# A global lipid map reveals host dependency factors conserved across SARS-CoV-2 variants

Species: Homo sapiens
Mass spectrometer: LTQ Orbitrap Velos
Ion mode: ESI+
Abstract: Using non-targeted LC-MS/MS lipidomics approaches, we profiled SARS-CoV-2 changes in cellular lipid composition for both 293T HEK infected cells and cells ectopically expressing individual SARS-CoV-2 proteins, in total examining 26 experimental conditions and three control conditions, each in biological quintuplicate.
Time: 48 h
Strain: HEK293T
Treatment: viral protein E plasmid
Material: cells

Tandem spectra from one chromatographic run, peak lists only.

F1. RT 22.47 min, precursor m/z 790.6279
strong (>30%): 184.0744
medium (5-30%): 185.0780 186.0788
weak (<5%): 167.9807 441.2395 506.2649

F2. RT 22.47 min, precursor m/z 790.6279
strong (>30%): 184.0168
medium (5-30%): 185.0284 186.0451 441.3457 506.3182 508.3756 747.5385
weak (<5%): 443.3164 484.2269 534.3433 746.4442

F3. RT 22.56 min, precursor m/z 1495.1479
strong (>30%): 606.6859 607.5082 747.0918 747.7999 749.7188
medium (5-30%): 605.6371 735.2375 748.6078 760.7659 788.7250 944.7794 1210.4817 1476.9136
weak (<5%): 790.7830

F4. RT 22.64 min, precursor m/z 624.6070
strong (>30%): 283.3391 548.6610 566.5433 606.6641 624.6032
medium (5-30%): 302.3439 309.3285 312.2950 313.3160 338.3576 339.4225 356.2825 357.3723 419.6812 518.7026 563.8180 564.6374 605.9093

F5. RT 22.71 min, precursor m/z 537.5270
strong (>30%): 281.2916 297.3395
medium (5-30%): 99.1079 123.1528 155.1204 169.1903 183.2148 225.1985 239.2443 257.2161 263.3089 280.3131 504.2111 519.5958 520.3139
weak (<5%): 165.1539 193.2188 223.9165

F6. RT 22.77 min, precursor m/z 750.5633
strong (>30%): 184.0746
medium (5-30%): 120.9667 146.9832 164.0096 185.0783 186.0788 609.5280 707.5035
weak (<5%): 626.5929

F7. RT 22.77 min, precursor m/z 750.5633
strong (>30%): 184.0194 707.4943
medium (5-30%): 185.0029 364.3239 603.6148 609.6531 625.7471 626.5682 706.5898
weak (<5%): 186.0296 412.3235 414.2199 604.6885 607.5255 627.5831 732.6783

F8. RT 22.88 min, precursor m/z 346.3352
strong (>30%): 254.2874 272.2813
medium (5-30%): 81.0131 83.0569 95.0621 96.0995 97.0877 98.0979 99.1337 109.0974 111.0792 121.0619 135.0806 139.0692 149.1090 150.0947 253.2737 271.3405

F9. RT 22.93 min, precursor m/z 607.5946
strong (>30%): 495.2687 551.3311
medium (5-30%): 95.0861 439.2065
weak (<5%): 109.1024

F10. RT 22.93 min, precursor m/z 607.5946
strong (>30%): 551.2976 572.5554 590.5821
medium (5-30%): 299.2896 300.2482 301.2327 346.3783 347.3287 348.4015 495.2863 571.5999 589.7816
weak (<5%): 552.4108 588.5695

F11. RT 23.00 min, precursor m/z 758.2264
strong (>30%): 149.0458 281.0527 299.0636 355.0721 359.0306 415.0392
medium (5-30%): 91.0579 167.0565 184.0744 221.0857 225.0444 239.0965 285.0112 341.0197 344.9785 429.0912 475.0063
weak (<5%): 503.1107

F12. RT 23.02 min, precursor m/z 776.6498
strong (>30%): 184.0746
medium (5-30%): 164.0094 185.0781 186.0789 733.5193
weak (<5%): 635.5416

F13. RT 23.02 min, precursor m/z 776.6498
strong (>30%): 184.0107 733.4913
medium (5-30%): 184.9954 186.0069 414.3378 635.5360 653.6720
weak (<5%): 483.2711

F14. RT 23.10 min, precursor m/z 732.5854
strong (>30%): 364.2852 365.2926 366.2740 368.3591 714.5499
medium (5-30%): 184.0253 367.3672 369.3306 392.3764 393.2795
weak (<5%): 394.3787

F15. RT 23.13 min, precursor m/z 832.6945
strong (>30%): 184.0747 415.3251 774.5419
medium (5-30%): 97.1013 185.0769 240.0118 252.2560 324.0210 440.7227 492.3897 505.1809 523.3301 538.9607 542.0763 557.6956 750.5449 789.3895 812.4835

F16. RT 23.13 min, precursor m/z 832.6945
strong (>30%): 418.2521 691.5857 731.5448 774.6081
medium (5-30%): 415.3085 523.3878 633.6816 647.6179 729.0146 730.3590 769.5226 773.4830 775.6059 814.6815
weak (<5%): 184.0871 652.6958 670.7647 803.0006

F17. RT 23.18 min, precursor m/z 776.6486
strong (>30%): 184.0376
medium (5-30%): 185.0225 186.0193
weak (<5%): 732.6033

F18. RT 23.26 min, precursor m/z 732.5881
strong (>30%): 184.0744 339.2914 340.2948 341.2976 591.5743
medium (5-30%): 97.1018 294.3170 295.3205 336.3285 367.3229 368.3259 369.3290 392.2944 393.2984 394.3005
weak (<5%): 95.0860 109.1017 121.1019

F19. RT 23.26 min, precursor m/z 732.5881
strong (>30%): 591.5240
medium (5-30%): 340.2888 392.2999 393.2864 394.3007 714.5771
weak (<5%): 339.2887 341.3258 365.2825

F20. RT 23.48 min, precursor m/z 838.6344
strong (>30%): 146.9827 633.5856 654.6110 655.5645
medium (5-30%): 653.6083 778.6041 779.5593 838.6357
weak (<5%): 467.2561

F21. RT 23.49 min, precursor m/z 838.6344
strong (>30%): 778.7753 779.8297
medium (5-30%): 655.6206 777.8224

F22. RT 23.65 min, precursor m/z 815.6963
strong (>30%): 184.0348
medium (5-30%): 185.0252 186.1017 796.6511 797.6754

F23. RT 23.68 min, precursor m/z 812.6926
strong (>30%): 184.0744
medium (5-30%): 146.9831 207.9994 264.2698 265.2737
weak (<5%): 605.5515

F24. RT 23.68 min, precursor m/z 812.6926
strong (>30%): 794.6584
medium (5-30%): 184.0364 632.7671 671.7211 753.6310
weak (<5%): 752.6163 769.5098 795.3801

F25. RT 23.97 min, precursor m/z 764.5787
strong (>30%): 146.9828 640.6046

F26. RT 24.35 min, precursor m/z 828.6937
strong (>30%): 184.0746

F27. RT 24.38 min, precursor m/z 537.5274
strong (>30%): 225.1207 263.2596 281.2667 297.2630
medium (5-30%): 99.0686 113.1102 123.0799 127.0667 137.0991 141.0773 155.1021 169.1352 183.1606 239.1707 257.2209
weak (<5%): 125.0995 221.1737 299.3021

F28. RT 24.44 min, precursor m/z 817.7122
strong (>30%): 184.0474
medium (5-30%): 185.0750 798.7147 799.7468
weak (<5%): 186.0761

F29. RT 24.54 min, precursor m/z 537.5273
strong (>30%): 225.1769 263.2206 281.1738 297.2524
medium (5-30%): 99.0531 113.1146 123.1487 127.1310 137.1706 141.1173 151.1556 155.0806 165.2145 169.2161 239.2047 299.3605 519.7875
weak (<5%): 221.2289

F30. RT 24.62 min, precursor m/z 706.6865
strong (>30%): 184.0743
medium (5-30%): 137.0581 157.0228 204.1953 220.1911 309.7460 339.6923 357.3535 379.2567 494.3029 601.2416

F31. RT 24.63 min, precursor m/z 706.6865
strong (>30%): 184.1042 579.2905 580.4036 630.6376 648.5811 689.6204
medium (5-30%): 184.9503 324.6609 454.3409 455.1502 575.7645 581.4604 608.5514 646.6053 649.4528 670.7973 675.7275 688.7654

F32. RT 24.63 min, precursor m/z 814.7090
strong (>30%): 184.0745
medium (5-30%): 264.2697 265.2736
weak (<5%): 117.9913 185.0784 685.9507

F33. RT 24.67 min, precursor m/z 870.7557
strong (>30%): 794.6393
medium (5-30%): 184.0526 632.6628 650.5988 811.9574 812.6939
weak (<5%): 795.2633 810.7013

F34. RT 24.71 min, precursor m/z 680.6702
strong (>30%): 604.6865 622.6487 662.6274 663.5137
medium (5-30%): 187.2283 307.3545 330.3786 356.3469 540.6122 593.3473 595.1448 608.4252 618.4132 619.6793 620.4025 644.7063 646.6491 661.5760

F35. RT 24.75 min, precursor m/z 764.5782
strong (>30%): 102.1283 184.0747 746.5491
medium (5-30%): 98.0815 103.1135 185.0781 285.9213 312.0753 314.1003 324.0187 336.7262 399.3665 429.6916 456.4502 477.4633 499.2171 590.6051 760.5755

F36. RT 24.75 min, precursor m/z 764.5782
strong (>30%): 640.7009 745.5645 746.5576
medium (5-30%): 184.0628 497.4863 508.4376 579.6102 623.5841 639.6747 644.5496 663.3687 703.9991 704.7429 705.7184 706.6296 721.4275 728.5984
weak (<5%): 748.6426

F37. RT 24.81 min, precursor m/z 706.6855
strong (>30%): 184.0746
medium (5-30%): 356.3542 504.3344
weak (<5%): 119.8532 124.0634 203.9313 231.7659 302.2049 336.0914 405.9125 423.1763 531.1317 575.7331 580.3702 632.0420 638.1496

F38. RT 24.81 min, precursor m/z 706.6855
strong (>30%): 184.0767 580.3729 688.6697
medium (5-30%): 311.2988 357.3271 453.4113 496.3688 565.5824 579.6383 624.4530 644.6356 646.3025 648.6220 652.5794 671.5352 674.8743 675.6594 689.7399

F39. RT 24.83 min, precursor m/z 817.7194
strong (>30%): 184.0012
medium (5-30%): 676.6154 693.6247 799.7064
weak (<5%): 185.0013 671.6278 757.4628 798.6553

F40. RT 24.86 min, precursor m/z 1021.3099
strong (>30%): 416.3821 430.3796 711.6092 838.7173 960.8853 961.7098 977.9779 1002.9471 1003.8984
medium (5-30%): 433.0815 712.6689 803.1892 878.0100 962.7372 963.4546 983.4346 985.8249 988.8433

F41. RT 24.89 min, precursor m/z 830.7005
strong (>30%): 184.0519 830.7038
weak (<5%): 185.0461 811.7134 812.8318

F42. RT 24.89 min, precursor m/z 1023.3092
strong (>30%): 963.6526 964.7000
medium (5-30%): 839.7557 840.8522 962.6373
weak (<5%): 879.6619 880.7437 1005.9156

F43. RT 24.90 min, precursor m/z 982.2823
strong (>30%): 149.0455 167.0563 184.0688 221.0857 225.0439 239.0954 285.0111 299.0636 355.0692 356.0721 359.0306 815.7606
medium (5-30%): 98.1254 263.3063 308.1992 322.1698 496.7586 539.2045

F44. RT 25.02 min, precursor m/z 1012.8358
strong (>30%): 1012.8417
medium (5-30%): 430.3414 729.7321 830.7508 930.7755 944.7670 952.7426 953.7952 954.7769 968.9749 994.4825
weak (<5%): 826.6927 842.8889 850.8401 855.0658 923.8308 927.6469 995.3023

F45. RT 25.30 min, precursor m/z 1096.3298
strong (>30%): 665.6012 814.8461 838.8181 857.6021 874.9783 875.7020 894.6055 1010.8918 1014.8145 1015.9203 1029.9205 1037.0979 1037.9656 1053.2810 1075.0566 1076.1414 1078.7427 1079.5813

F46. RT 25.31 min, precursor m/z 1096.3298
strong (>30%): 785.6186 786.7228 787.5782 874.6840 894.8811 956.8510 1014.7337 1036.8307 1037.9121 1038.8970 1060.5924 1075.0289 1078.3960
medium (5-30%): 489.3351 895.7180 997.1980 1028.8074 1076.1783

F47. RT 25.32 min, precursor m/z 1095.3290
strong (>30%): 492.3266 729.3860 757.4803 785.5063 786.5768 1013.6047 1035.2728 1036.0656 1036.8921 1037.8795 1077.0868 1077.8999
medium (5-30%): 371.3133 430.3392 491.2966 874.6743 979.8221 1051.6151

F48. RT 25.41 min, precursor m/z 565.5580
strong (>30%): 127.1146 281.2820 291.3111 297.2540 309.2661
medium (5-30%): 141.1345 155.0696 165.1474 169.1611 183.1499 197.2347 211.2283 239.2522 257.2624 282.3065 325.3313 327.2991 547.7043

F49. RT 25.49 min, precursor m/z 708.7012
strong (>30%): 632.7382 650.6687
medium (5-30%): 397.2497 519.2143 577.5459 621.6652 623.9163 647.6819 648.6133 676.6792 678.0424 690.7635 691.6660
weak (<5%): 395.9176 508.8765 535.1904 593.7034 675.6605

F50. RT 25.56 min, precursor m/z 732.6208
strong (>30%): 184.0745
medium (5-30%): 120.9961 672.6305 674.6366
weak (<5%): 102.9853

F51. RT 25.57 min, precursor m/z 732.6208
strong (>30%): 714.5606 715.5386
medium (5-30%): 183.9890 463.3236 672.6247 674.6447

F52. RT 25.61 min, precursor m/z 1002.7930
strong (>30%): 738.5927 983.8493 984.7994 985.7974
medium (5-30%): 504.3568 656.7024 657.7282 720.8146 748.7142 764.6132 766.7974 819.9312 871.0795 912.7774 920.8443 934.8466 942.9673 944.2324

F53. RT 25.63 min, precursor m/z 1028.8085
strong (>30%): 504.3398 764.5849 968.8449 969.7200 1028.7996
medium (5-30%): 746.7084 843.8739 845.0264 845.8323 943.7261 946.8184 960.6301 968.0534 970.8325 995.9069 998.8947 1009.9544 1010.8593

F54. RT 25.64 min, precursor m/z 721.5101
strong (>30%): 184.0744
medium (5-30%): 185.0783 288.3009 294.1225 335.8920 397.2791 557.6514 586.0044 610.2988 706.6514
weak (<5%): 120.9892 212.0665

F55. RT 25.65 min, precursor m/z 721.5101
strong (>30%): 184.0129 397.2635 703.6305
medium (5-30%): 185.0771 338.3986 437.3233 507.5045 579.4357 580.6268 581.7759 597.5643 623.4756 639.3502 653.0518 660.7589 661.6375 663.4982 702.7418

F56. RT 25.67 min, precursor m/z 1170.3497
strong (>30%): 944.2975 1028.6196 1039.8990 1051.9958 1088.8397 1089.8003 1113.0583 1118.9679 1152.8779
medium (5-30%): 361.3591 408.4398 605.2920 908.8698 1054.2084 1057.0607 1113.7355 1119.9619 1153.9294

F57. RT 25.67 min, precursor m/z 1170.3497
strong (>30%): 263.0400 805.6791 885.9811 914.9498 968.6440 981.9717 1024.9281 1025.9382 1030.7358 1050.6724 1051.8656 1085.2443 1110.2363 1111.0375 1113.0100 1140.6909 1152.0287 1152.8811

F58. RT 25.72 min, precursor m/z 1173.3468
strong (>30%): 521.3604 571.5213 894.7651 909.6072 1076.6527 1113.6926 1115.8279 1154.9111
medium (5-30%): 851.0475 884.4402 893.0319 915.8575 923.9846 941.8101 1097.1589 1121.6720 1143.9423 1155.9940

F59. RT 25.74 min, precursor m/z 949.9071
strong (>30%): 399.3603 605.6017
medium (5-30%): 268.3015 338.3073
weak (<5%): 949.9061

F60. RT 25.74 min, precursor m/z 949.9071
strong (>30%): 605.6194 606.2780
medium (5-30%): 268.3310
weak (<5%): 931.8454
